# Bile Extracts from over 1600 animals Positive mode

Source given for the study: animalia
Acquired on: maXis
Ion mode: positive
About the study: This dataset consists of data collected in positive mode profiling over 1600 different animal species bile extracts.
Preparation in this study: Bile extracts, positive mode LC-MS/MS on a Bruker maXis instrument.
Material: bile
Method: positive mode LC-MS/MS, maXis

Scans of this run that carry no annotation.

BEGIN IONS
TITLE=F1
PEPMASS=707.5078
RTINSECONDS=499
146.982 3
184.044 7
184.074 68
185.079 3
195.084 3
200.949 4
360.322 6
369.280 5
528.390 4
528.483 4
563.540 4
652.469 4
707.504 100
END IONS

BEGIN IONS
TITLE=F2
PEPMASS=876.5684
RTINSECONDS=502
146.941 4
146.984 93
147.989 7
164.992 3
404.891 5
469.262 3
603.536 20
604.534 14
625.394 6
625.517 44
626.521 24
627.516 7
749.511 52
750.501 18
751.526 5
808.299 4
808.460 6
808.582 100
809.594 44
810.439 5
810.589 12
811.610 5
END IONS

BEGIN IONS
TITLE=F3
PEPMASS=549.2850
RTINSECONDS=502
184.896 2
232.085 2
252.272 2
315.148 2
353.159 2
434.218 2
447.232 4
461.241 2
465.256 3
474.362 2
475.277 3
476.259 7
488.268 2
489.281 2
506.269 3
520.257 3
521.295 10
522.294 3
534.262 3
546.402 6
547.405 3
549.282 100
END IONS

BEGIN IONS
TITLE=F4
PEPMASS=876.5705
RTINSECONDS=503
146.985 80
184.079 10
465.245 4
524.327 4
603.456 4
603.533 23
604.535 14
605.530 4
625.518 53
626.518 27
627.451 4
627.514 7
749.507 46
750.514 24
751.529 9
808.363 5
808.421 8
808.470 7
808.583 100
809.582 43
810.522 6
810.590 19
END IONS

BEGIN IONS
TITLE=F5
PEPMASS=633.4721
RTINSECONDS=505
127.025 1
155.070 2
171.062 2
177.169 1
188.043 1
197.019 1
208.145 1
226.880 1
226.954 2
243.115 1
252.228 1
259.115 1
264.267 2
631.446 1
633.470 100
END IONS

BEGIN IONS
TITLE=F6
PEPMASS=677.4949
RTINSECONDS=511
155.072 1
171.064 1
199.087 1
200.952 1
551.359 1
677.496 100
END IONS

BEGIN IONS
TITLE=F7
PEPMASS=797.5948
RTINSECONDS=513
146.984 15
184.075 100
185.076 6
599.505 2
603.523 2
613.519 3
625.516 7
626.510 3
723.496 2
737.510 4
749.516 9
750.508 5
782.567 5
783.569 3
786.496 2
786.608 14
787.602 6
788.612 2
794.562 2
794.596 2
795.575 2
797.583 3
END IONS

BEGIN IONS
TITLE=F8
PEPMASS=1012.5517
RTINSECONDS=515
146.985 31
184.080 7
305.978 4
421.237 4
603.542 9
604.519 5
625.443 5
625.522 14
626.527 12
749.413 6
749.507 33
750.525 19
782.535 4
783.585 5
806.560 4
808.419 7
808.468 9
808.582 100
809.583 41
810.438 5
810.599 15
877.574 4
END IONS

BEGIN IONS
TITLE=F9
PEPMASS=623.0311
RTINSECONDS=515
125.991 6
287.937 8
289.941 7
290.922 9
291.936 8
329.951 7
331.954 15
351.960 7
352.895 7
353.957 7
393.964 16
413.976 13
415.970 10
455.986 16
456.996 6
457.988 8
475.988 15
477.990 26
540.003 100
541.007 18
558.012 23
623.032 76
END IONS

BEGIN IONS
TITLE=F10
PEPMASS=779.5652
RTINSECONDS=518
146.984 80
164.994 5
184.075 100
185.075 12
186.079 6
239.243 6
389.298 7
467.246 5
575.497 7
577.515 17
578.522 7
597.483 8
598.471 8
598.551 9
599.500 36
600.475 9
721.459 10
721.488 13
722.540 7
723.487 26
724.481 6
779.568 59
END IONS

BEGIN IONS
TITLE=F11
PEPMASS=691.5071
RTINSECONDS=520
133.094 2
158.969 2
177.099 2
177.175 2
184.073 29
185.077 3
199.096 4
200.954 2
216.920 4
226.954 5
232.092 3
294.853 2
313.274 2
338.172 2
352.892 2
551.311 3
691.510 100
END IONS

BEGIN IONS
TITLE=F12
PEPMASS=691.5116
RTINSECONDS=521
148.947 2
158.970 3
184.074 25
200.964 2
216.879 2
216.929 3
226.942 3
244.980 2
286.961 2
352.795 2
366.137 2
368.895 2
622.897 2
688.466 2
689.477 2
691.511 100
END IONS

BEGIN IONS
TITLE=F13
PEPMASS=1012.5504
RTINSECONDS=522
146.982 29
226.953 9
232.922 4
270.973 6
524.305 4
603.505 7
625.509 22
626.521 11
749.511 41
750.511 10
796.565 6
806.575 4
808.415 7
808.493 23
808.586 100
809.447 4
809.501 9
809.577 42
810.611 18
857.732 5
876.515 5
876.583 8
END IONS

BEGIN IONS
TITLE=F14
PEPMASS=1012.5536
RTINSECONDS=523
146.984 28
164.993 4
524.306 4
603.517 8
625.503 29
626.516 12
626.581 5
749.371 5
749.509 26
750.437 6
750.512 12
751.525 8
782.580 7
806.565 6
808.390 4
808.582 100
809.495 11
809.591 70
810.529 8
810.600 13
811.599 6
876.588 4
END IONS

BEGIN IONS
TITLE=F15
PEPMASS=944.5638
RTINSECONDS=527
146.960 9
146.984 57
184.074 6
200.950 6
226.951 11
310.937 5
336.932 5
404.911 5
465.239 5
603.540 14
604.542 8
625.516 51
626.448 5
626.515 22
749.513 47
750.501 17
751.518 13
808.588 100
809.399 5
809.586 44
810.536 7
810.589 17
END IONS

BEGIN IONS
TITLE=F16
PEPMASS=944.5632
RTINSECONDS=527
135.006 6
146.985 47
184.074 5
362.924 4
603.505 6
603.534 7
604.546 7
625.521 40
626.516 23
749.331 4
749.413 9
749.507 33
750.378 5
750.445 7
750.514 21
751.452 5
751.517 5
808.440 10
808.581 100
809.427 9
809.592 45
810.594 13
END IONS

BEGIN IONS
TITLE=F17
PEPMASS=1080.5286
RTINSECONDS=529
146.978 12
200.950 7
226.946 5
270.973 4
336.927 4
507.355 4
530.870 5
604.565 5
625.524 10
626.445 5
626.515 6
749.508 24
750.505 10
750.544 8
808.481 12
808.581 100
809.586 58
810.481 5
810.585 12
811.596 5
876.563 6
878.595 4
END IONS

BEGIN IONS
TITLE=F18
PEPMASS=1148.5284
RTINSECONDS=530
146.987 10
184.076 9
270.967 5
336.932 5
511.227 7
625.512 8
626.461 6
626.528 6
749.498 12
750.497 7
782.543 6
808.391 6
808.587 100
809.447 6
809.510 9
809.587 37
810.530 8
810.610 14
855.402 5
876.516 5
876.578 13
877.574 6
END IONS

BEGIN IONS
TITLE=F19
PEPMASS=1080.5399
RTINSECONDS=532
146.969 10
146.984 10
226.951 11
465.233 6
603.531 5
604.531 5
625.505 14
626.502 8
749.491 24
750.505 11
751.500 6
770.541 7
782.516 6
808.590 100
809.368 8
809.455 9
809.504 30
809.596 62
810.560 11
811.581 6
876.529 6
876.576 9
END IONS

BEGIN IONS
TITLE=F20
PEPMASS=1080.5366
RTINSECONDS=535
146.987 14
158.968 8
226.951 12
264.272 7
625.547 9
626.514 7
627.529 7
747.483 8
749.511 26
750.482 10
750.534 18
751.497 8
796.593 7
808.409 8
808.579 100
809.406 9
809.511 20
809.586 51
810.587 19
811.594 15
876.518 8
876.573 9
END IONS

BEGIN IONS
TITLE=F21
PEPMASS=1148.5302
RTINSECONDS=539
146.985 20
200.954 7
226.948 21
270.979 6
404.904 7
530.863 5
625.515 10
626.515 8
749.444 6
749.514 11
750.494 9
782.582 6
808.585 100
809.579 46
810.572 8
810.606 14
811.615 6
876.562 16
876.592 17
877.547 6
877.598 8
878.524 9
END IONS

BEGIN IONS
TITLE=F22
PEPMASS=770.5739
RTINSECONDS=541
146.983 9
158.968 4
164.013 13
184.030 11
184.073 100
185.080 5
200.957 7
226.953 30
294.937 10
362.861 5
362.933 10
430.907 7
587.503 9
625.516 4
627.532 4
629.545 5
711.491 7
725.498 3
766.564 4
767.514 5
768.566 10
770.568 13
END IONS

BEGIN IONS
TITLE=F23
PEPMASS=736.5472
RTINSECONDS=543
158.959 4
184.017 3
184.075 100
185.077 11
186.079 3
190.904 4
200.948 15
216.940 3
226.954 12
270.980 15
336.927 4
338.969 3
430.908 4
436.259 4
454.290 93
455.290 25
456.317 5
477.269 3
691.514 3
733.540 4
734.544 7
736.549 54
END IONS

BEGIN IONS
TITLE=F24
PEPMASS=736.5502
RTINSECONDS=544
134.999 5
158.964 14
184.075 100
185.080 18
200.930 8
200.953 17
216.920 6
218.917 8
226.898 7
226.949 21
270.979 15
362.930 6
454.136 7
454.200 7
454.287 100
455.300 44
456.247 4
456.289 12
478.276 5
733.495 5
734.524 8
736.544 91
END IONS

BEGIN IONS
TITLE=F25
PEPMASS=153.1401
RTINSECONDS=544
96.090 4
97.082 5
110.113 4
111.095 11
125.107 7
153.140 100
END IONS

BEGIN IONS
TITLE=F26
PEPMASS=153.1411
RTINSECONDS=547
102.923 4
111.097 11
125.113 6
136.085 4
153.140 100
END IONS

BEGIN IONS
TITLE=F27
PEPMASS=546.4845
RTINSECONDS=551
158.013 5
158.971 7
167.091 5
184.888 12
206.941 5
216.916 11
226.940 6
252.879 6
394.226 5
443.225 5
544.266 7
544.295 7
544.475 5
546.477 100
END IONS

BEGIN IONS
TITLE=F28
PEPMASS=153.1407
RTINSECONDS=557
96.083 11
125.112 13
153.141 100
END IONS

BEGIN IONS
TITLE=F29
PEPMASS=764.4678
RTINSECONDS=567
158.965 100
159.972 5
165.173 5
184.050 12
184.078 51
190.931 6
200.956 9
216.929 20
218.922 14
225.114 5
226.952 81
270.971 7
352.880 6
476.277 10
477.282 11
495.306 8
560.509 27
561.491 13
562.516 7
760.558 6
761.537 11
762.495 6
END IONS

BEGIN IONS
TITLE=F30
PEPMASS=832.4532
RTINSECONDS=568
146.981 5
156.947 2
158.965 44
200.961 5
216.926 6
218.918 3
226.952 100
227.962 4
228.955 3
270.984 3
294.941 6
352.901 3
354.889 3
362.933 5
427.032 2
437.199 3
495.295 3
511.287 3
560.503 15
561.511 6
652.570 3
775.531 2
END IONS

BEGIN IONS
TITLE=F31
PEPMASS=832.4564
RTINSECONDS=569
134.999 5
146.984 12
158.968 43
197.975 5
200.927 6
216.895 6
216.926 19
218.918 6
226.952 100
270.965 9
316.855 4
352.889 7
362.938 6
430.915 4
488.853 4
510.287 4
560.488 14
561.516 7
578.869 4
601.916 4
651.508 6
760.532 5
END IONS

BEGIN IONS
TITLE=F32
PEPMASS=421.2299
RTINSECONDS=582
141.072 5
146.938 6
146.980 73
158.941 6
158.967 28
162.037 5
203.044 22
216.924 20
221.005 10
221.055 62
222.065 7
321.058 5
321.101 11
321.141 100
322.128 7
322.150 11
419.267 6
421.228 98
END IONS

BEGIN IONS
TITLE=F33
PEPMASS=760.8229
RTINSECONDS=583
98.995 5
135.006 6
158.968 16
184.075 100
185.077 19
186.076 4
200.953 13
216.877 5
216.923 33
218.917 9
226.951 83
227.954 7
270.979 11
284.996 5
286.031 5
294.930 10
352.896 17
353.910 4
354.891 5
362.926 8
420.886 8
421.222 4
END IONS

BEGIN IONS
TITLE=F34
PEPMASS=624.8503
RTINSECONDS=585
158.969 10
168.004 4
200.955 8
216.926 19
218.917 12
226.913 6
226.951 27
270.976 5
351.968 4
353.960 6
393.974 4
413.974 5
455.962 4
455.996 7
477.986 9
510.286 4
540.001 19
540.993 4
621.867 6
622.028 100
622.975 5
623.036 24
END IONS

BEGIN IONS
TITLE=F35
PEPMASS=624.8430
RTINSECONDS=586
158.966 23
176.059 4
200.957 5
216.921 28
218.914 9
226.951 35
294.939 5
297.270 4
301.138 4
336.943 4
351.957 4
393.968 6
395.965 6
413.949 4
455.965 7
477.977 6
540.007 14
541.009 4
558.002 6
622.027 100
622.940 6
623.028 20
END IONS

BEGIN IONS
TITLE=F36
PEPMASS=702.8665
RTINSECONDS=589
120.993 2
135.008 4
158.938 6
158.967 29
184.075 23
185.065 3
185.082 4
200.959 3
216.917 2
226.890 2
226.952 100
231.053 2
252.862 2
294.923 3
294.945 4
335.160 2
362.917 16
421.234 3
430.849 3
430.901 3
511.263 2
700.613 2
END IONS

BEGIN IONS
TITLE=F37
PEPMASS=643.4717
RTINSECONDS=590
132.074 5
135.001 8
173.149 5
200.954 51
216.921 14
218.900 7
226.912 8
226.956 27
244.978 10
270.976 8
283.252 6
294.938 5
313.034 6
314.999 11
370.925 6
510.238 12
510.276 18
515.362 9
569.410 6
576.509 8
577.491 7
643.480 100
END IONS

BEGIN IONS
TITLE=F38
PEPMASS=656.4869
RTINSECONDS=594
158.961 5
180.996 2
190.933 2
200.952 3
216.921 7
218.925 5
226.913 2
226.950 9
244.976 2
270.969 2
294.852 2
314.857 2
336.926 3
344.228 2
521.246 3
587.927 2
588.531 100
589.348 3
589.531 35
590.480 4
590.542 7
656.488 31
END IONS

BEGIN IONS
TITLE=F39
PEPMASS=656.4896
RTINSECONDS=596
135.004 2
158.959 3
200.952 4
216.920 5
226.956 6
260.961 1
270.972 3
314.994 1
352.894 2
382.849 1
382.981 2
453.271 2
515.352 2
587.520 1
588.260 1
588.378 4
588.530 100
589.534 38
590.448 2
590.535 9
642.630 1
656.482 22
END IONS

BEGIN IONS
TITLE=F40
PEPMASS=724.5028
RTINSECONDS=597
158.966 2
216.922 2
218.921 1
226.952 5
260.951 1
270.964 2
495.261 1
588.360 2
588.526 26
589.529 16
590.535 4
656.486 1
685.212 2
685.430 100
686.330 4
686.436 27
687.393 2
687.444 5
704.442 1
END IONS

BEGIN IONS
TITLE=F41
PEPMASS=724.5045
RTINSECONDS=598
135.008 4
158.948 2
158.968 2
200.956 5
216.891 2
216.925 7
226.953 8
270.966 3
313.096 2
317.890 2
542.455 2
588.387 2
588.531 35
589.535 14
590.532 4
666.500 2
685.189 2
685.275 4
685.433 100
686.328 4
686.435 36
687.451 6
END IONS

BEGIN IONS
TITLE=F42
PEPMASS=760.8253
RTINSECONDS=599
124.999 6
135.003 6
158.962 14
184.072 100
185.080 10
200.948 8
216.866 7
216.924 71
218.920 25
226.890 5
226.951 89
284.903 8
284.972 5
294.937 8
327.233 5
352.897 18
354.905 7
362.929 14
420.878 15
421.222 7
430.924 9
757.614 6
END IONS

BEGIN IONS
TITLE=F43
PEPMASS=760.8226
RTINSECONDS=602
146.975 5
158.969 25
176.061 5
184.075 75
185.083 5
200.954 7
216.923 59
218.923 14
226.910 8
226.954 100
227.952 10
284.904 7
286.969 5
294.924 8
351.025 5
352.889 9
354.864 5
362.907 10
410.856 5
420.873 8
421.201 9
621.208 5
END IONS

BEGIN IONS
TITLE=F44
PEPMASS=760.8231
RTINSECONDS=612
158.964 15
184.027 6
184.074 60
188.012 4
200.925 7
200.952 10
216.871 4
216.920 40
218.920 23
226.952 100
227.961 10
268.936 4
270.976 6
294.940 12
338.953 4
352.897 11
354.889 9
362.919 8
420.893 8
421.226 5
422.883 6
430.900 4
END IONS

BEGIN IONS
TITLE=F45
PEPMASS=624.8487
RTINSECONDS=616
135.002 6
158.965 29
176.067 7
200.953 8
216.920 24
218.921 10
226.908 5
226.952 49
270.918 5
270.970 5
393.962 6
415.980 4
421.225 4
455.985 8
475.994 4
477.990 6
510.284 5
540.005 16
541.015 5
622.024 100
622.120 4
623.040 24
END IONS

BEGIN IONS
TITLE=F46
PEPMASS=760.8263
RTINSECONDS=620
135.007 8
158.969 20
162.047 6
184.075 67
200.958 10
216.927 50
218.920 28
226.954 100
227.947 7
270.976 7
276.940 7
284.914 5
294.936 11
352.892 21
354.867 10
354.889 14
362.929 15
420.888 6
421.233 5
510.291 8
579.634 5
603.409 4
END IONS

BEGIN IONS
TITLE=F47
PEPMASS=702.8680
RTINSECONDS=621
135.008 2
158.965 24
184.044 2
184.075 9
200.936 2
201.127 1
216.916 2
217.943 2
218.904 2
226.886 2
226.953 100
227.956 5
244.984 3
294.940 4
299.121 2
301.073 2
362.924 12
417.306 2
419.255 2
430.913 3
462.853 1
700.446 2
END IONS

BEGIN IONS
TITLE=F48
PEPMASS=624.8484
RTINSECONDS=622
124.001 3
135.009 5
158.967 23
162.056 4
200.953 4
216.881 8
216.925 41
218.923 17
226.952 48
289.953 4
294.938 4
415.977 5
455.988 3
477.985 14
511.265 4
540.003 16
541.025 5
558.013 7
591.373 4
621.935 7
622.031 100
623.037 26
END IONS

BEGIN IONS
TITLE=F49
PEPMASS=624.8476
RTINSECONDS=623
158.966 15
208.970 4
216.925 38
218.924 7
226.950 56
270.968 5
289.941 5
351.956 7
393.980 5
411.959 4
415.974 5
421.227 7
455.943 4
455.989 6
475.993 8
510.271 6
540.003 18
558.007 7
621.924 7
622.030 100
622.946 7
623.045 14
END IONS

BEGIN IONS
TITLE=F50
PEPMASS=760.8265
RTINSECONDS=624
135.005 9
158.964 21
159.007 5
176.070 5
184.075 93
200.954 12
216.891 5
216.924 54
217.932 5
218.924 16
226.950 100
227.961 5
270.980 8
294.930 15
351.247 4
352.901 10
354.896 7
362.921 5
410.861 4
420.883 15
421.229 6
488.868 6
END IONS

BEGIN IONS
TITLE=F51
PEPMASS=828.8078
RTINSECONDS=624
158.965 18
176.068 10
184.067 6
197.124 5
200.944 12
216.923 40
218.918 11
226.949 100
270.006 6
270.977 11
284.913 6
286.908 6
288.953 5
294.941 14
352.895 36
354.883 8
362.926 8
363.949 5
420.874 14
430.909 6
442.953 5
488.859 8
END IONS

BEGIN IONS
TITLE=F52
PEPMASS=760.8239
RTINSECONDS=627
148.035 4
158.964 22
162.059 3
184.071 34
185.073 4
200.949 4
216.922 34
218.917 22
226.902 3
226.952 100
227.960 5
270.983 4
294.943 4
298.025 4
336.928 4
348.854 3
352.895 11
354.895 8
362.922 11
420.875 4
421.235 3
END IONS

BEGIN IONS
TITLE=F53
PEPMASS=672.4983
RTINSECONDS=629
135.011 5
158.965 12
175.039 4
200.953 31
202.957 4
216.915 7
218.922 9
226.947 27
243.919 4
260.956 4
270.951 4
270.985 12
301.197 4
336.862 5
336.919 7
421.859 4
427.311 5
430.910 8
558.869 4
583.887 4
670.389 6
672.504 100
END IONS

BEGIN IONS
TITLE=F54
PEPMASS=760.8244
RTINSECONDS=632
134.997 5
158.964 16
162.056 4
184.076 34
200.950 9
216.923 30
218.919 15
226.953 100
244.982 8
281.002 3
286.022 5
294.944 4
336.926 4
352.894 10
362.932 5
363.928 3
365.929 3
421.235 4
422.876 4
422.984 3
430.922 5
488.838 5
END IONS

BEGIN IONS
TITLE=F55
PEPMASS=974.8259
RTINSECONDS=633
135.005 8
158.967 7
200.941 4
226.953 100
227.957 7
244.950 4
256.967 5
270.976 12
294.917 5
294.946 11
362.844 7
362.923 42
363.887 4
422.251 4
430.915 26
431.915 6
498.893 12
499.903 5
510.283 5
566.826 4
566.892 7
579.190 4
END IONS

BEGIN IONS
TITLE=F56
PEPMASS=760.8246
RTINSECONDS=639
125.136 4
135.006 11
158.969 18
175.034 4
184.039 4
184.075 62
200.955 10
216.925 36
218.923 14
226.953 100
228.967 4
284.912 6
352.896 17
354.890 7
362.941 7
420.760 4
420.849 5
420.883 4
422.238 6
422.869 6
510.187 4
END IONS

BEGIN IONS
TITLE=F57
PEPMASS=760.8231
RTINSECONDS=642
135.003 8
147.004 6
158.966 28
162.055 9
176.068 8
184.075 76
200.947 15
216.923 47
217.925 8
218.916 23
226.951 100
227.945 6
270.975 11
284.911 7
284.939 8
294.933 15
352.883 20
362.923 10
420.868 14
430.917 7
510.276 9
758.471 6
END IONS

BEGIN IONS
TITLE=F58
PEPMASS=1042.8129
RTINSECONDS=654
158.970 7
178.139 7
226.953 100
227.101 6
227.968 10
270.974 15
286.956 6
292.918 5
294.892 5
294.927 14
309.979 6
311.996 5
362.927 73
430.833 6
430.911 56
431.918 5
474.950 5
498.911 19
566.881 29
634.808 7
634.880 11
702.856 6
END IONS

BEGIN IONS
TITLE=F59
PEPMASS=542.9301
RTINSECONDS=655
134.013 5
135.006 100
158.967 9
184.888 4
200.957 36
204.064 7
226.922 4
270.977 16
540.539 9
END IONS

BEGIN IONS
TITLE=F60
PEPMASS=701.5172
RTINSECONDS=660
158.900 1
158.968 12
184.073 2
200.951 1
226.953 100
227.915 1
227.957 6
292.967 2
294.889 1
294.938 10
362.806 1
362.930 16
363.926 2
430.846 1
430.911 9
494.265 2
494.294 2
495.266 1
630.596 1
END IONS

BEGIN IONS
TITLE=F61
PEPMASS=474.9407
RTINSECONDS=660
134.023 6
135.006 100
161.026 5
200.947 10
203.066 8
472.257 5
472.303 17
473.308 10
END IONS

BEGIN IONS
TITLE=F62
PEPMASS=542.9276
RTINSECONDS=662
132.988 15
134.012 7
135.005 100
136.007 6
158.963 7
174.978 5
176.066 5
200.957 28
201.021 6
202.965 7
202.987 7
204.044 5
204.988 10
226.953 7
268.158 5
270.973 10
311.247 6
311.291 6
336.936 4
337.052 5
END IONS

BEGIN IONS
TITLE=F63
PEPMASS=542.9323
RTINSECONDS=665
135.007 100
136.011 5
158.962 11
175.048 5
200.945 13
202.990 6
204.942 5
226.947 6
270.977 11
311.297 7
END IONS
